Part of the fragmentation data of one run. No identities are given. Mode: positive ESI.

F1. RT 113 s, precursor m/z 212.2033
72.0387 52
127.1665 6
136.1475 100
139.1056 24
140.1209 43
141.1206 32
142.0531 6
151.9846 67
175.2043 42
178.1894 40
179.1863 56
180.1549 37
195.2456 56

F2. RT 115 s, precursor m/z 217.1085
80.9545 5
83.0551 18
89.0802 10
155.0795 65
158.1761 9
173.1437 84
199.1795 100

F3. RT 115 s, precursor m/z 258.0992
142.1781 2
243.7832 2
258.0974 100

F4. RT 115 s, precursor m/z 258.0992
198.0223 38
201.9498 5
229.2123 15
240.2188 100
241.1779 85

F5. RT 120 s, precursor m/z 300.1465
72.0950 4
198.0494 4
199.1799 9
241.2455 9
272.2759 5
283.2617 100

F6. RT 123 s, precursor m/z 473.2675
195.1223 18
213.2550 46
228.2646 15
254.9380 8
328.2279 12
333.0625 9
341.2762 30
371.3872 24
385.1225 17
392.0981 13
405.2019 15
412.4226 6
413.2989 31
414.0180 24
415.0254 9
417.3039 7
420.2021 17
438.4409 23
445.4156 28
455.1717 100
456.4173 21
462.2417 10

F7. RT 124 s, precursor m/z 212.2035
99.0416 9
122.0583 10
140.1260 31
142.1205 4
152.1738 16
176.1948 13
178.2051 59
179.1570 100
194.1616 25

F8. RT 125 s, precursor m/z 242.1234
103.1396 1
106.0661 2
110.8481 2
117.8783 1
124.0400 2
142.9250 1
215.1742 2
231.2800 2
242.1218 100

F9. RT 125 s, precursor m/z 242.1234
139.1050 21
181.1858 32
183.1558 24
201.1541 10
207.1141 35
224.1280 76
225.1703 100

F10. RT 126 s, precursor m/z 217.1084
111.0150 6
125.1507 11
155.1133 96
157.9876 15
173.2014 89
184.9162 6
199.1404 100

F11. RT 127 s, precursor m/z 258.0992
104.0490 2
116.9388 2
186.0598 2
223.9472 2
258.0977 100

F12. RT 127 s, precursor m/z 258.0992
133.8363 38
166.2010 57
189.9984 26
230.0924 100

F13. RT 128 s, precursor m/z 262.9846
104.9928 100
116.1436 5
127.1113 5
128.9542 5
209.0530 4
215.1663 5
218.8808 4
251.2113 4
253.7934 5
255.2876 6

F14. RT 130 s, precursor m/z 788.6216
184.0018 100
221.1461 6
230.2540 8
296.1884 9
316.6675 20
372.8259 18
455.1938 17
513.1965 10
603.4128 7
673.7952 14
684.7959 14
702.8876 14
726.0667 10
730.6638 6
745.5203 18
753.3760 11
758.5833 14
761.2110 6
764.3497 17
770.4501 11
775.5637 11
776.8626 10

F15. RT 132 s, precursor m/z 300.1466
89.9847 6
111.1421 13
113.1116 5
225.2371 6
242.1843 7
242.9860 9
258.9239 10
264.3164 14
268.3303 68
269.3180 12
272.2879 13
282.3077 100
283.2406 69

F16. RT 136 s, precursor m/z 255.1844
94.9690 6
99.0472 5
155.1890 27
174.1975 11
199.0839 15
208.9377 22
219.1923 31
223.2088 8
227.1504 22
228.1840 11
237.1102 100

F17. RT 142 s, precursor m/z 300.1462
198.1582 18
268.2830 10
282.3024 24
283.1888 100

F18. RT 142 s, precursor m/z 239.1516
89.0294 32
102.1161 12
133.0170 100
151.0825 13
177.0441 27
195.0909 8
221.1738 15

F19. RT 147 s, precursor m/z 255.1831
113.0204 25
122.9534 100
137.1469 48
149.1017 41
184.1313 24
186.9871 51
191.2106 27
197.0799 30
202.2299 79
223.1233 72
227.1193 34

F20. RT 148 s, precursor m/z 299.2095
137.0081 7
155.1375 9
184.1932 5
198.1128 100
199.1098 15
217.1006 5
225.1163 5
256.2728 12
267.2280 8
281.2563 9
282.2499 4

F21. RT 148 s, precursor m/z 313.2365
81.0984 11
83.0702 10
89.0195 8
97.0732 13
109.1479 15
123.1641 8
137.1261 9
169.1935 14
181.0140 7
199.1646 7
201.1318 34
205.0614 24
231.1385 7
239.0415 21
240.2033 8
245.1035 8
253.2118 13
255.2239 100
257.3074 30
269.2649 10
285.2333 19
295.2198 43

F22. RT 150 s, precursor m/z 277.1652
109.0446 12
121.1050 5
139.1294 7
141.0602 14
163.1524 5
191.1039 13
193.1779 10
203.1161 8
216.2513 6
217.2007 23
217.9388 5
219.1127 15
221.1799 31
234.1196 7
259.2272 100
260.2090 12

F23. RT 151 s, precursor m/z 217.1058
133.0989 7
143.0040 7
147.1702 9
155.1228 65
156.0821 8
157.1336 7
158.0740 5
161.0780 7
173.1101 81
199.1527 100
203.1251 7

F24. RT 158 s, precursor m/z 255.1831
105.0606 5
155.1737 12
173.0408 43
186.9863 100
195.1776 5
197.0844 6
237.2217 11

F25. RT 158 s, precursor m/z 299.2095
155.0967 12
184.1894 4
198.1332 100
210.0817 5
256.2782 14
267.2508 10

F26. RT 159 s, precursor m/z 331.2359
185.1392 100
187.1067 10
199.1378 17
256.2045 11

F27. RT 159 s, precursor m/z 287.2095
155.0241 13
226.1653 9
255.1261 100
269.2880 13

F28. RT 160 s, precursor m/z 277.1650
121.0383 29
122.0876 17
155.1711 16
161.0408 10
176.8737 24
207.1689 21
215.2110 9
219.1574 12
220.2121 39
221.1492 11
245.0253 20
246.0775 28
259.2188 100
259.8633 4

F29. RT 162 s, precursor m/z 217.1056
70.0701 9
85.1028 100
125.1444 10
141.1756 27
155.0882 97
156.0695 13
173.0935 85
185.1194 18
186.1604 89
199.1313 75

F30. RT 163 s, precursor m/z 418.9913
90.9771 6
104.9930 100
172.9811 23
186.9966 98
254.9855 7
269.0005 8

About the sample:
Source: Homo sapiens
Instrument: LTQ Orbitrap Velos
Treatment: viral protein NSP5 plasmid
Strain: HEK293T
Time: 48 h
Material: cells
Title: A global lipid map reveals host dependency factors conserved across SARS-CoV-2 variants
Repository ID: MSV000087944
